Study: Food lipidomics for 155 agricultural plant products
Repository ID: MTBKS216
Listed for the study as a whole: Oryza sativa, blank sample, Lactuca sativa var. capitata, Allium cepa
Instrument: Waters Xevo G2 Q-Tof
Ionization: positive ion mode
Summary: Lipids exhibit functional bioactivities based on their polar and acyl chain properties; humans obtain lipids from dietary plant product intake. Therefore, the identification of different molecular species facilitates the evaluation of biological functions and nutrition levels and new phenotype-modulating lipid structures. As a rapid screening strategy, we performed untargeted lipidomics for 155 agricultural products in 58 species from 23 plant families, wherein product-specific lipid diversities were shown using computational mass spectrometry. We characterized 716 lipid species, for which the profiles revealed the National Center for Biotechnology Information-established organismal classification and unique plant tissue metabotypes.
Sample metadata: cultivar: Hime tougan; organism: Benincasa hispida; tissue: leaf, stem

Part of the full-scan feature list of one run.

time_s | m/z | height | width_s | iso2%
645 | 714.494 | 3.8e2 | 2 | -
645 | 151.128 | 3.3e2 | 2 | -
646 | 155.118 | 6.9e2 | 3 | -
646 | 171.151 | 4.1e2 | 1 | -
646 | 251.183 | 3.2e2 | 6 | -
646 | 955.900 | 9.2e2 | 4 | -
646 | 156.139 | 5.1e2 | 3 | -
646 | 963.906 | 3.7e2 | 3 | -
646 | 693.458 | 4.1e2 | 2 | -
647 | 170.133 | 1.5e3 | 3 | -
647 | 936.895 | 4.0e2 | 2 | -
647 | 450.352 | 3.6e2 | 4 | -
647 | 942.895 | 3.2e2 | 2 | -
647 | 758.578 | 4.0e2 | 2 | -
647 | 391.284 | 1.7e3 | 9 | -
647 | 915.871 | 1.2e3 | 3 | -
647 | 689.491 | 5.6e2 | 1 | -
647 | 873.596 | 3.3e2 | 1 | -
648 | 1274.103 | 4.5e2 | 1 | -
648 | 914.863 | 1.1e3 | 3 | -
649 | 782.561 | 3.6e2 | 5 | -
649 | 1127.048 | 3.2e2 | 3 | -
649 | 301.219 | 4.1e2 | 2 | -
649 | 893.540 | 1.0e3 | 8 | -
649 | 714.503 | 6.6e2 | 4 | -
649 | 957.920 | 6.5e2 | 1 | -
649 | 872.555 | 4.2e2 | 2 | -
649 | 908.526 | 3.3e2 | 3 | -
649 | 128.109 | 1.2e3 | 7 | -
649 | 142.123 | 4.7e2 | 8 | -
650 | 871.590 | 8.1e2 | 3 | -
650 | 1244.084 | 3.7e2 | 2 | -
650 | 392.285 | 6.8e2 | 3 | -
650 | 689.497 | 3.5e2 | 3 | -
650 | 756.557 | 3.3e2 | 4 | -
650 | 756.529 | 3.9e2 | 3 | -
650 | 873.575 | 3.9e2 | 3 | -
650 | 688.483 | 5.8e2 | 2 | -
650 | 137.108 | 3.8e2 | 3 | -
651 | 758.548 | 4.6e2 | 2 | -
651 | 695.455 | 3.9e2 | 2 | -
651 | 156.140 | 4.4e2 | 8 | -
651 | 149.932 | 1.3e3 | 28 | -
651 | 199.171 | 4.9e2 | 2 | -
651 | 1044.957 | 4.0e2 | 2 | -
651 | 864.843 | 3.3e2 | 2 | -
652 | 691.504 | 3.8e2 | 2 | -
652 | 907.510 | 3.8e2 | 3 | -
652 | 391.281 | 1.7e3 | 5 | -
652 | 190.959 | 8.3e2 | 7 | -
652 | 241.205 | 3.2e2 | 4 | -
652 | 167.034 | 3.2e2 | 9 | -
652 | 149.024 | 9.4e2 | 4 | -
652 | 151.119 | 3.3e2 | 3 | -
652 | 207.160 | 6.7e2 | 2 | -
652 | 279.161 | 3.5e2 | 3 | -
653 | 536.433 | 6.7e2 | 3 | -
653 | 129.103 | 7.7e2 | 2 | -
653 | 893.518 | 3.3e2 | 2 | -
654 | 165.136 | 4.1e2 | 2 | -
654 | 419.317 | 3.4e2 | 3 | -
654 | 714.493 | 3.4e2 | 3 | -
654 | 872.550 | 3.9e2 | 3 | -
654 | 170.153 | 3.5e2 | 7 | -
654 | 1046.956 | 4.9e2 | 2 | -
654 | 862.862 | 4.7e2 | 3 | -
654 | 1088.978 | 4.2e2 | 2 | -
655 | 871.570 | 1.1e3 | 13 | -
655 | 279.158 | 3.9e2 | 2 | -
655 | 147.932 | 1.2e3 | 9 | -
655 | 758.576 | 5.6e2 | 2 | 20
655 | 158.155 | 3.9e2 | 2 | -
655 | 695.461 | 3.2e2 | 3 | -
655 | 782.570 | 3.1e2 | 3 | -
655 | 241.207 | 5.5e2 | 2 | -
655 | 717.439 | 4.3e2 | 4 | -
655 | 895.543 | 3.2e2 | 2 | -
656 | 188.960 | 9.1e2 | 3 | -
656 | 872.572 | 7.5e2 | 5 | -
656 | 758.562 | 4.1e2 | 2 | -
656 | 1046.985 | 3.6e2 | 1 | -
656 | 1085.965 | 6.3e2 | 3 | -
656 | 427.382 | 5.4e2 | 2 | -
656 | 199.172 | 4.6e2 | 3 | -
656 | 128.105 | 9.0e2 | 2 | -
656 | 1086.983 | 6.3e2 | 2 | -
657 | 928.908 | 7.7e2 | 2 | -
657 | 995.915 | 1.2e3 | 3 | -
657 | 206.156 | 3.4e2 | 2 | -
657 | 1133.823 | 3.3e2 | 3 | -
657 | 125.109 | 8.5e2 | 4 | -
657 | 714.502 | 5.2e2 | 2 | -
657 | 968.927 | 5.0e2 | 6 | -
657 | 981.893 | 4.9e2 | 1 | -
657 | 712.477 | 6.0e2 | 2 | -
657 | 998.948 | 5.5e2 | 2 | -
657 | 167.036 | 3.9e2 | 4 | -
657 | 894.552 | 3.7e2 | 3 | -
658 | 391.284 | 1.8e3 | 6 | -
658 | 997.924 | 1.1e3 | 2 | -
658 | 982.929 | 9.4e2 | 5 | -
658 | 688.491 | 7.1e2 | 5 | -
658 | 171.148 | 6.8e2 | 8 | -
658 | 1044.773 | 6.1e2 | 4 | -
658 | 1045.774 | 1.3e3 | 5 | -
658 | 928.891 | 5.1e2 | 4 | -
658 | 997.945 | 1.7e3 | 5 | -
658 | 151.123 | 6.7e2 | 5 | -
658 | 893.557 | 5.3e2 | 3 | -
658 | 927.883 | 5.1e2 | 4 | -
658 | 207.158 | 4.3e2 | 3 | -
658 | 950.886 | 3.3e2 | 2 | -
658 | 995.927 | 1.7e3 | 2 | -
658 | 981.908 | 7.8e2 | 3 | -
658 | 301.216 | 4.8e2 | 9 | -
658 | 1070.961 | 3.8e2 | 2 | -
659 | 926.892 | 1.7e3 | 2 | -
659 | 690.505 | 7.4e2 | 2 | -
659 | 427.371 | 6.0e2 | 4 | -
659 | 714.512 | 5.4e2 | 2 | -
659 | 873.569 | 5.2e2 | 2 | -
659 | 1024.952 | 4.8e2 | 2 | -
659 | 959.856 | 4.7e2 | 2 | -
659 | 1087.983 | 4.1e2 | 1 | -
659 | 1071.988 | 3.1e2 | 2 | -
659 | 1046.778 | 1.0e3 | 3 | -
659 | 969.921 | 4.3e2 | 3 | -
659 | 756.553 | 3.8e2 | 5 | -
659 | 536.437 | 6.7e2 | 4 | -
659 | 780.554 | 4.6e2 | 4 | -
659 | 689.497 | 3.3e2 | 3 | -
659 | 171.129 | 3.3e2 | 2 | -
659 | 871.553 | 4.7e2 | 2 | -
659 | 137.109 | 3.4e2 | 2 | -
659 | 892.553 | 3.2e2 | 2 | -
659 | 1025.932 | 3.1e2 | 1 | -
660 | 980.918 | 1.3e3 | 6 | 89
660 | 688.483 | 9.0e2 | 3 | -
660 | 155.116 | 5.8e2 | 8 | -
660 | 450.361 | 5.6e2 | 6 | -
660 | 1022.965 | 4.0e2 | 3 | -
660 | 137.108 | 3.5e2 | 8 | -
660 | 980.908 | 1.4e3 | 2 | 84
660 | 915.871 | 4.2e2 | 2 | -
660 | 688.500 | 5.9e2 | 2 | -
661 | 111.092 | 1.2e3 | 12 | -
661 | 893.538 | 8.0e2 | 11 | -
661 | 758.572 | 4.9e2 | 5 | -
661 | 1010.928 | 3.7e2 | 2 | -
661 | 967.903 | 3.1e2 | 3 | -
661 | 712.477 | 6.1e2 | 3 | -
661 | 392.296 | 4.4e2 | 3 | -
661 | 183.150 | 9.7e2 | 15 | -
661 | 982.941 | 5.7e2 | 5 | -
661 | 167.032 | 3.8e2 | 2 | -
661 | 188.957 | 1.0e3 | 18 | -
661 | 872.594 | 5.6e2 | 2 | -
662 | 956.896 | 1.7e3 | 3 | -
662 | 690.502 | 7.6e2 | 5 | -
662 | 392.286 | 6.7e2 | 8 | -
662 | 125.108 | 5.9e2 | 9 | -
662 | 536.431 | 5.9e2 | 3 | -
662 | 895.529 | 4.6e2 | 3 | -
662 | 968.910 | 4.2e2 | 1 | -
662 | 158.154 | 3.7e2 | 5 | -
662 | 998.932 | 7.3e2 | 2 | -
662 | 872.572 | 6.1e2 | 2 | -
662 | 536.441 | 5.9e2 | 3 | -
662 | 782.578 | 3.3e2 | 3 | -
662 | 199.172 | 4.5e2 | 2 | -
662 | 1044.968 | 3.8e2 | 1 | -
662 | 892.531 | 3.4e2 | 3 | -
663 | 427.380 | 5.8e2 | 6 | -
663 | 997.928 | 4.2e2 | 3 | -
663 | 689.486 | 4.9e2 | 2 | -
663 | 914.885 | 1.1e3 | 7 | -
663 | 199.175 | 3.5e2 | 3 | -
663 | 871.586 | 9.1e2 | 4 | -
663 | 155.122 | 5.9e2 | 2 | -
663 | 537.448 | 4.4e2 | 1 | -
663 | 780.564 | 3.4e2 | 4 | -
664 | 279.155 | 4.1e2 | 3 | -
664 | 712.484 | 9.1e2 | 2 | -
664 | 894.552 | 6.9e2 | 2 | -
664 | 171.156 | 4.9e2 | 3 | -
664 | 450.354 | 4.6e2 | 3 | -
664 | 957.952 | 3.5e2 | 2 | -
664 | 111.095 | 6.5e2 | 2 | -
664 | 142.123 | 5.2e2 | 3 | -
665 | 915.895 | 7.5e2 | 6 | -
665 | 195.126 | 3.5e2 | 1 | -
665 | 155.118 | 6.4e2 | 1 | -
665 | 708.747 | 3.4e2 | 2 | -
666 | 279.166 | 3.5e2 | 3 | -
666 | 957.940 | 6.8e2 | 3 | -
666 | 690.504 | 8.2e2 | 2 | -
666 | 956.917 | 5.8e2 | 4 | -
666 | 167.035 | 3.4e2 | 4 | -
666 | 958.955 | 3.4e2 | 2 | -
666 | 688.494 | 6.7e2 | 7 | -
667 | 129.105 | 4.9e2 | 2 | -
667 | 151.121 | 4.3e2 | 2 | -
667 | 207.159 | 3.7e2 | 3 | -
667 | 199.169 | 3.2e2 | 4 | -
667 | 413.270 | 3.2e2 | 2 | -
667 | 916.906 | 8.2e2 | 4 | -
667 | 894.531 | 5.2e2 | 4 | -
667 | 125.104 | 4.0e2 | 2 | -
667 | 916.869 | 3.7e2 | 3 | -
667 | 1032.998 | 4.1e2 | 2 | -
667 | 995.883 | 3.8e2 | 2 | -
668 | 871.571 | 1.1e3 | 5 | -
668 | 188.961 | 6.2e2 | 5 | -
668 | 708.759 | 5.1e2 | 2 | -
668 | 171.144 | 5.8e2 | 3 | -
668 | 190.952 | 4.1e2 | 2 | -
668 | 915.886 | 3.9e2 | 4 | -
668 | 693.437 | 3.5e2 | 3 | -
668 | 1248.063 | 3.3e2 | 2 | -
668 | 147.932 | 1.1e3 | 13 | -
668 | 338.341 | 5.3e2 | 8 | -
668 | 758.584 | 4.7e2 | 4 | -
668 | 954.883 | 4.2e2 | 2 | -
668 | 714.495 | 3.8e2 | 4 | -
669 | 917.906 | 8.3e2 | 5 | -
669 | 712.482 | 5.8e2 | 8 | -
669 | 958.939 | 5.1e2 | 3 | -
669 | 165.138 | 3.5e2 | 2 | -
669 | 872.571 | 7.0e2 | 3 | -
669 | 158.154 | 3.6e2 | 3 | -
669 | 689.510 | 3.4e2 | 4 | -
669 | 301.217 | 5.8e2 | 2 | -
669 | 139.125 | 4.9e2 | 6 | -
670 | 392.286 | 6.7e2 | 1 | -
670 | 279.162 | 6.4e2 | 2 | -
670 | 691.509 | 3.8e2 | 1 | -
670 | 688.488 | 7.0e2 | 4 | -
670 | 1037.989 | 9.6e2 | 2 | -
670 | 872.594 | 4.6e2 | 4 | -
670 | 695.454 | 3.9e2 | 6 | -
671 | 151.124 | 7.4e2 | 5 | -
671 | 1022.970 | 4.6e2 | 4 | -
671 | 871.578 | 7.1e2 | 3 | -
671 | 1085.821 | 4.5e2 | 4 | -
671 | 536.426 | 4.2e2 | 2 | -
671 | 301.213 | 3.8e2 | 3 | -
671 | 996.932 | 1.5e3 | 5 | -
671 | 170.130 | 1.5e3 | 21 | -
671 | 155.120 | 5.6e2 | 7 | -
671 | 170.150 | 3.6e2 | 3 | -
672 | 1035.960 | 1.0e3 | 6 | -
672 | 427.373 | 5.5e2 | 3 | -
672 | 1038.998 | 3.7e2 | 4 | -
672 | 1037.976 | 1.4e3 | 4 | -
672 | 690.501 | 6.7e2 | 10 | -
672 | 142.124 | 5.2e2 | 4 | -
672 | 279.160 | 4.8e2 | 2 | -
673 | 1036.979 | 9.9e2 | 4 | -
673 | 427.384 | 5.6e2 | 4 | -
673 | 997.956 | 3.8e2 | 4 | -
673 | 708.762 | 3.7e2 | 2 | -
673 | 714.481 | 7.7e2 | 2 | -
673 | 158.149 | 5.8e2 | 2 | -
673 | 125.111 | 3.9e2 | 4 | -
673 | 158.154 | 3.9e2 | 2 | -
673 | 871.570 | 1.3e3 | 8 | -
673 | 1023.959 | 4.9e2 | 2 | -
674 | 207.159 | 4.1e2 | 2 | -
674 | 149.928 | 1.6e3 | 2 | -
674 | 996.948 | 1.4e3 | 3 | -
674 | 981.926 | 1.2e3 | 2 | -
674 | 983.941 | 7.0e2 | 2 | -
674 | 671.463 | 4.3e2 | 2 | -
674 | 690.516 | 9.5e2 | 3 | -
674 | 968.925 | 6.8e2 | 2 | -
674 | 968.939 | 1.0e3 | 3 | -
674 | 982.959 | 1.0e3 | 2 | -
674 | 190.957 | 7.4e2 | 5 | -
674 | 129.100 | 6.9e2 | 3 | -
674 | 945.869 | 4.5e2 | 3 | -
675 | 139.123 | 6.5e2 | 12 | -
675 | 945.831 | 3.7e2 | 2 | -
675 | 575.487 | 3.2e2 | 2 | -
675 | 981.940 | 1.4e3 | 4 | -
675 | 167.033 | 3.7e2 | 3 | -
675 | 996.920 | 7.7e2 | 2 | -
675 | 1036.959 | 6.3e2 | 2 | -
675 | 392.294 | 5.5e2 | 2 | -
676 | 129.104 | 8.0e2 | 2 | -
676 | 982.974 | 7.5e2 | 2 | -
676 | 969.938 | 4.8e2 | 2 | -
676 | 689.493 | 3.7e2 | 2 | -
676 | 894.533 | 4.0e2 | 1 | -
676 | 301.220 | 3.5e2 | 3 | -
676 | 981.920 | 1.0e3 | 6 | -
676 | 142.123 | 5.3e2 | 5 | -
676 | 873.562 | 3.9e2 | 2 | -
676 | 693.425 | 3.4e2 | 2 | -
677 | 946.865 | 3.6e2 | 3 | -
677 | 982.938 | 1.7e3 | 5 | -
677 | 758.563 | 6.5e2 | 1 | -
677 | 112.112 | 3.1e2 | 2 | -
677 | 118.087 | 4.0e2 | 1 | -
677 | 156.140 | 3.2e2 | 2 | -
678 | 147.930 | 1.1e3 | 4 | -
678 | 688.483 | 7.1e2 | 3 | -
678 | 893.544 | 6.4e2 | 7 | -
678 | 190.957 | 6.6e2 | 5 | -
678 | 171.149 | 6.3e2 | 4 | -
678 | 758.544 | 6.2e2 | 2 | -
678 | 1046.969 | 5.8e2 | 2 | -
678 | 171.152 | 6.2e2 | 4 | -
678 | 944.930 | 4.1e2 | 4 | -
678 | 968.938 | 5.2e2 | 3 | -
679 | 984.952 | 7.0e2 | 2 | -
679 | 983.972 | 6.2e2 | 2 | -
679 | 392.288 | 5.6e2 | 6 | -
679 | 279.154 | 4.5e2 | 5 | -
679 | 994.937 | 4.5e2 | 2 | -
679 | 688.505 | 5.7e2 | 2 | -
679 | 925.885 | 3.2e2 | 5 | -
679 | 155.117 | 8.3e2 | 2 | -
679 | 137.107 | 4.1e2 | 2 | -
679 | 985.964 | 3.5e2 | 2 | -
680 | 894.549 | 5.9e2 | 4 | -
680 | 895.548 | 5.8e2 | 2 | -
680 | 926.898 | 4.0e2 | 2 | -
680 | 427.379 | 6.0e2 | 2 | -
680 | 690.491 | 4.3e2 | 4 | -
680 | 199.166 | 3.7e2 | 2 | -
680 | 983.948 | 8.1e2 | 3 | -
680 | 1245.071 | 6.0e2 | 4 | -
680 | 207.162 | 4.5e2 | 2 | -
680 | 1089.004 | 3.2e2 | 5 | -
680 | 1088.957 | 3.2e2 | 3 | -
681 | 183.150 | 8.2e2 | 4 | -
681 | 155.122 | 4.2e2 | 2 | -
681 | 1046.954 | 9.7e2 | 5 | -
681 | 125.107 | 7.6e2 | 10 | -
681 | 1048.959 | 4.1e2 | 5 | -
681 | 692.515 | 3.7e2 | 3 | -
681 | 908.515 | 3.5e2 | 4 | -
681 | 710.472 | 3.3e2 | 5 | -
682 | 188.958 | 1.0e3 | 18 | -
682 | 1047.978 | 7.9e2 | 2 | -
682 | 688.491 | 7.6e2 | 4 | -
682 | 156.139 | 5.1e2 | 4 | -
682 | 170.132 | 1.3e3 | 3 | -
682 | 1047.964 | 7.5e2 | 6 | -
682 | 155.118 | 5.5e2 | 4 | -
682 | 338.341 | 3.2e2 | 4 | -
682 | 147.931 | 1.3e3 | 8 | -
682 | 872.566 | 5.8e2 | 2 | -
682 | 689.484 | 4.5e2 | 2 | -
682 | 190.947 | 4.4e2 | 2 | -
682 | 112.110 | 4.1e2 | 2 | -
682 | 1246.034 | 4.0e2 | 3 | -
682 | 450.363 | 3.4e2 | 3 | -
683 | 171.151 | 5.2e2 | 2 | -
683 | 1244.056 | 8.4e2 | 8 | -
683 | 695.450 | 3.2e2 | 2 | -
683 | 688.472 | 6.2e2 | 2 | -
684 | 125.105 | 7.0e2 | 3 | -
684 | 712.496 | 4.0e2 | 3 | -
684 | 199.170 | 5.7e2 | 6 | -
684 | 894.536 | 5.1e2 | 3 | -
684 | 170.130 | 1.6e3 | 14 | -
684 | 128.108 | 1.1e3 | 20 | -
684 | 1245.056 | 9.4e2 | 5 | -
684 | 190.960 | 8.7e2 | 5 | -
684 | 693.445 | 4.0e2 | 1 | -
684 | 137.105 | 3.7e2 | 2 | -
684 | 780.551 | 3.4e2 | 2 | -
685 | 871.566 | 8.1e2 | 2 | -
685 | 427.381 | 4.8e2 | 3 | -
685 | 689.497 | 3.8e2 | 3 | -
685 | 111.116 | 3.6e2 | 1 | -
685 | 156.113 | 3.2e2 | 3 | -
685 | 392.291 | 3.7e2 | 4 | -
685 | 716.527 | 3.3e2 | 2 | -
686 | 207.158 | 5.4e2 | 1 | -
686 | 1321.133 | 4.6e2 | 2 | -
686 | 125.107 | 8.0e2 | 2 | -
686 | 758.568 | 4.4e2 | 6 | -
687 | 149.024 | 9.9e2 | 13 | -
687 | 575.502 | 3.6e2 | 2 | -
687 | 151.124 | 6.3e2 | 5 | -
687 | 279.158 | 4.0e2 | 7 | -
687 | 118.091 | 3.6e2 | 2 | -
687 | 427.380 | 4.9e2 | 3 | -
687 | 536.438 | 4.1e2 | 6 | -
688 | 151.120 | 7.2e2 | 3 | -
688 | 712.505 | 4.2e2 | 2 | -
688 | 688.484 | 7.8e2 | 4 | -
688 | 690.518 | 5.2e2 | 2 | -
688 | 167.034 | 3.9e2 | 3 | -
688 | 171.148 | 4.6e2 | 3 | -
688 | 891.882 | 3.2e2 | 2 | -
689 | 871.586 | 8.7e2 | 4 | -
689 | 190.957 | 7.7e2 | 5 | -
